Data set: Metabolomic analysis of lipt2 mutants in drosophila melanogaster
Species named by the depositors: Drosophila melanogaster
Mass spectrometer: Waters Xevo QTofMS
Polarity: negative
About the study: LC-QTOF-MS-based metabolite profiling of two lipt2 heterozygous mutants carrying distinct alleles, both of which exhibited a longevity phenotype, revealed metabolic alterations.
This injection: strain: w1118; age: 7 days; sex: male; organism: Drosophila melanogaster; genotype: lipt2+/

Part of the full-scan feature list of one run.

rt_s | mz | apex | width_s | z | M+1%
779 | 202.977 | 6.2e0 | 4 | - | -
779 | 148.053 | 4.1e0 | 6 | - | -
779 | 170.085 | 3.0e0 | 6 | - | -
779 | 104.956 | 3.0e0 | 4 | - | -
780 | 158.988 | 7.1e0 | 15 | - | -
780 | 341.123 | 1.3e1 | 3 | - | -
780 | 157.995 | 7.1e0 | 11 | - | -
780 | 105.020 | 5.1e0 | 5 | - | -
782 | 113.986 | 5.1e0 | 4 | - | -
783 | 208.997 | 3.0e0 | 11 | - | -
784 | 154.086 | 7.1e0 | 8 | - | -
784 | 158.988 | 7.1e0 | 15 | - | -
784 | 128.004 | 8.9e0 | 13 | - | -
784 | 155.069 | 7.1e0 | 7 | - | -
787 | 223.017 | 9.1e0 | 8 | - | -
787 | 188.970 | 3.0e0 | 10 | - | -
788 | 61.016 | 5.1e0 | 6 | - | -
788 | 70.948 | 4.1e0 | 7 | - | -
789 | 101.024 | 3.0e0 | 7 | - | -
789 | 60.187 | 2.0e0 | 4 | - | -
789 | 305.041 | 4.1e0 | 4 | - | -
790 | 104.949 | 4.1e0 | 5 | - | -
792 | 216.998 | 1.3e1 | 6 | - | -
792 | 96.042 | 2.0e0 | 5 | - | -
793 | 194.987 | 2.0e0 | 8 | - | -
794 | 91.002 | 6.1e0 | 11 | - | -
796 | 105.015 | 7.0e0 | 4 | - | -
796 | 115.069 | 5.1e0 | 3 | - | -
796 | 99.046 | 3.0e0 | 9 | - | -
796 | 125.042 | 6.1e0 | 6 | - | -
796 | 96.966 | 5.4e0 | 8 | - | -
796 | 73.025 | 4.1e0 | 9 | - | -
797 | 223.019 | 8.1e0 | 7 | - | -
797 | 104.957 | 3.0e0 | 8 | - | -
798 | 209.007 | 5.1e0 | 7 | - | -
799 | 135.045 | 3.0e0 | 7 | - | -
801 | 89.023 | 1.4e1 | 28 | - | -
801 | 60.019 | 1.0e1 | 8 | - | -
801 | 96.048 | 4.1e0 | 7 | - | -
801 | 156.103 | 6.1e0 | 3 | - | -
804 | 157.996 | 7.1e0 | 6 | - | -
805 | 116.974 | 7.1e0 | 7 | - | -
806 | 128.002 | 1.1e1 | 6 | - | -
806 | 91.002 | 8.8e0 | 9 | - | -
806 | 99.045 | 2.0e0 | 3 | - | -
807 | 209.151 | 3.0e0 | 4 | - | -
808 | 102.060 | 2.0e0 | 7 | - | -
808 | 217.008 | 1.3e1 | 13 | - | -
809 | 116.969 | 9.3e0 | 4 | - | -
809 | 87.042 | 7.1e0 | 7 | - | -
809 | 158.984 | 7.1e0 | 10 | - | -
809 | 100.933 | 5.8e0 | 15 | - | -
809 | 114.055 | 4.1e0 | 7 | - | -
810 | 120.029 | 3.0e0 | 6 | - | -
810 | 60.013 | 1.4e1 | 4 | - | -
810 | 130.943 | 8.1e0 | 7 | - | -
810 | 142.656 | 3.0e0 | 8 | - | -
812 | 775.285 | 4.1e0 | 4 | - | -
812 | 125.039 | 4.1e0 | 5 | - | -
812 | 124.042 | 2.0e0 | 8 | - | -
813 | 114.050 | 4.1e0 | 4 | - | -
813 | 61.020 | 4.1e0 | 6 | - | -
814 | 87.007 | 3.0e0 | 5 | - | -
815 | 91.000 | 5.1e0 | 13 | - | -
815 | 60.018 | 1.2e1 | 16 | - | -
815 | 217.003 | 1.2e1 | 6 | - | -
815 | 102.958 | 6.1e0 | 11 | - | -
815 | 87.048 | 3.0e0 | 3 | - | -
815 | 135.043 | 3.0e0 | 4 | - | -
816 | 89.020 | 1.3e1 | 13 | - | -
816 | 143.020 | 9.3e0 | 4 | - | -
816 | 72.943 | 4.1e0 | 8 | - | -
817 | 129.974 | 4.1e0 | 5 | - | -
817 | 61.984 | 2.0e0 | 6 | - | -
817 | 130.946 | 9.1e0 | 5 | - | -
817 | 775.273 | 6.1e0 | 5 | - | -
817 | 132.995 | 3.0e0 | 4 | - | -
818 | 128.954 | 1.4e1 | 6 | - | -
818 | 61.017 | 5.1e0 | 8 | - | -
818 | 117.054 | 2.0e0 | 7 | - | -
819 | 99.008 | 4.1e0 | 5 | - | -
820 | 156.104 | 5.1e0 | 5 | - | -
821 | 70.947 | 5.1e0 | 6 | - | -
821 | 73.025 | 2.0e0 | 7 | - | -
822 | 87.043 | 7.1e0 | 3 | - | -
822 | 170.084 | 2.0e0 | 8 | - | -
824 | 72.938 | 3.0e0 | 10 | - | -
825 | 281.217 | 5.1e0 | 6 | - | -
826 | 96.043 | 4.1e0 | 6 | - | -
826 | 228.993 | 2.0e0 | 7 | - | -
826 | 143.025 | 6.5e0 | 5 | - | -
826 | 319.216 | 3.0e0 | 5 | - | -
827 | 111.024 | 5.1e0 | 4 | - | -
829 | 155.071 | 5.4e0 | 5 | - | -
829 | 217.003 | 5.1e0 | 6 | - | -
829 | 129.980 | 3.9e0 | 7 | - | -
829 | 822.311 | 3.0e0 | 4 | - | -
829 | 100.933 | 1.0e1 | 10 | - | -
829 | 704.281 | 4.7e0 | 4 | - | -
831 | 132.988 | 4.1e0 | 6 | - | -
832 | 61.015 | 5.1e0 | 8 | - | -
833 | 87.045 | 8.1e0 | 6 | - | -
833 | 209.010 | 7.0e0 | 7 | - | -
833 | 99.045 | 3.0e0 | 5 | - | -
833 | 68.995 | 2.0e0 | 6 | - | -
834 | 91.007 | 6.1e0 | 8 | - | -
835 | 315.178 | 4.1e0 | 7 | - | -
835 | 255.216 | 3.0e0 | 6 | - | -
835 | 143.109 | 1.3e1 | 12 | - | -
835 | 117.048 | 2.0e0 | 8 | - | -
836 | 154.080 | 4.1e0 | 5 | - | -
836 | 683.228 | 3.0e0 | 3 | - | -
837 | 128.000 | 1.1e1 | 10 | - | -
837 | 116.978 | 4.1e0 | 6 | - | -
838 | 330.235 | 1.3e1 | 7 | - | -
838 | 142.348 | 4.1e0 | 8 | - | -
838 | 61.990 | 3.0e0 | 5 | - | -
838 | 195.140 | 7.2e0 | 4 | - | -
838 | 96.974 | 5.1e0 | 4 | - | -
839 | 357.234 | 9.1e0 | 6 | - | -
839 | 495.269 | 3.0e0 | 5 | - | -
839 | 256.107 | 2.0e0 | 4 | - | -
840 | 61.019 | 4.1e0 | 6 | - | -
840 | 72.943 | 3.3e0 | 9 | - | -
840 | 60.016 | 1.0e1 | 7 | - | -
840 | 179.065 | 6.1e0 | 6 | - | -
840 | 141.238 | 4.1e0 | 5 | - | -
841 | 228.157 | 1.2e1 | 7 | - | -
842 | 102.958 | 6.1e0 | 11 | - | -
842 | 116.972 | 4.1e0 | 10 | - | -
843 | 377.282 | 7.8e0 | 7 | - | -
843 | 212.984 | 6.1e0 | 4 | - | -
843 | 87.007 | 3.0e0 | 5 | - | -
843 | 431.261 | 9.1e0 | 4 | - | -
843 | 87.043 | 4.1e0 | 8 | - | -
844 | 125.038 | 8.8e0 | 7 | - | -
845 | 110.983 | 2.0e0 | 4 | - | -
845 | 70.948 | 6.1e0 | 6 | - | -
847 | 60.020 | 1.1e1 | 5 | - | -
847 | 128.002 | 1.0e1 | 4 | - | -
847 | 170.084 | 6.1e0 | 6 | - | -
847 | 132.996 | 4.1e0 | 5 | - | -
847 | 330.238 | 1.4e1 | 4 | - | -
847 | 209.006 | 8.8e0 | 8 | - | -
848 | 631.087 | 3.0e0 | 6 | - | -
849 | 379.215 | 8.8e0 | 4 | - | -
850 | 437.291 | 7.8e0 | 6 | - | -
851 | 503.223 | 1.4e1 | 3 | - | -
851 | 589.123 | 1.0e1 | 4 | - | -
851 | 255.222 | 6.4e0 | 3 | - | -
852 | 301.129 | 4.1e0 | 4 | - | -
852 | 131.947 | 1.1e1 | 8 | - | -
854 | 212.978 | 8.1e0 | 6 | - | -
857 | 72.943 | 4.1e0 | 5 | - | -
857 | 398.306 | 8.0e0 | 8 | - | -
858 | 125.041 | 9.1e0 | 7 | - | -
859 | 101.026 | 4.1e0 | 4 | - | -
859 | 209.006 | 6.1e0 | 3 | - | -
860 | 199.167 | 5.1e0 | 6 | - | -
861 | 60.020 | 1.1e1 | 9 | - | -
861 | 105.020 | 1.0e1 | 8 | - | -
861 | 87.045 | 8.1e0 | 12 | - | -
864 | 60.016 | 9.1e0 | 18 | - | -
866 | 70.947 | 9.1e0 | 6 | - | -
871 | 72.943 | 7.1e0 | 13 | - | -
872 | 194.987 | 3.0e0 | 7 | - | -
873 | 128.002 | 1.2e1 | 6 | - | -
873 | 61.988 | 9.1e0 | 8 | - | -
873 | 193.087 | 4.1e0 | 9 | - | -
874 | 492.285 | 7.4e0 | 6 | - | -
875 | 553.336 | 1.4e1 | 4 | - | -
875 | 223.018 | 1.0e1 | 14 | - | -
875 | 60.018 | 9.7e0 | 8 | - | -
875 | 212.977 | 9.1e0 | 8 | - | -
875 | 125.046 | 6.1e0 | 10 | - | -
876 | 91.005 | 1.0e1 | 8 | - | -
877 | 219.172 | 1.0e1 | 4 | - | -
877 | 105.016 | 7.7e0 | 7 | - | -
877 | 120.039 | 4.1e0 | 6 | - | -
877 | 87.045 | 6.1e0 | 4 | - | -
878 | 179.053 | 8.1e0 | 7 | - | -
879 | 143.109 | 7.1e0 | 6 | - | -
880 | 60.015 | 8.1e0 | 4 | - | -
882 | 354.242 | 1.3e1 | 6 | - | -
882 | 200.172 | 1.0e1 | 4 | - | -
884 | 580.359 | 1.5e1 | 6 | - | -
885 | 142.020 | 1.3e1 | 12 | - | -
885 | 756.514 | 8.1e0 | 4 | - | -
885 | 161.917 | 5.1e0 | 5 | - | -
887 | 61.990 | 9.1e0 | 8 | - | -
887 | 540.492 | 6.5e0 | 3 | - | -
887 | 495.313 | 1.6e1 | 5 | - | -
887 | 101.115 | 8.8e0 | 7 | - | -
888 | 612.521 | 1.3e1 | 7 | - | -
889 | 315.249 | 1.4e1 | 3 | - | -
889 | 241.211 | 8.1e0 | 8 | - | -
889 | 143.104 | 5.2e0 | 5 | - | -
889 | 197.006 | 1.5e1 | 11 | - | -
890 | 309.014 | 4.1e0 | 6 | - | -
892 | 105.021 | 9.1e0 | 10 | - | -
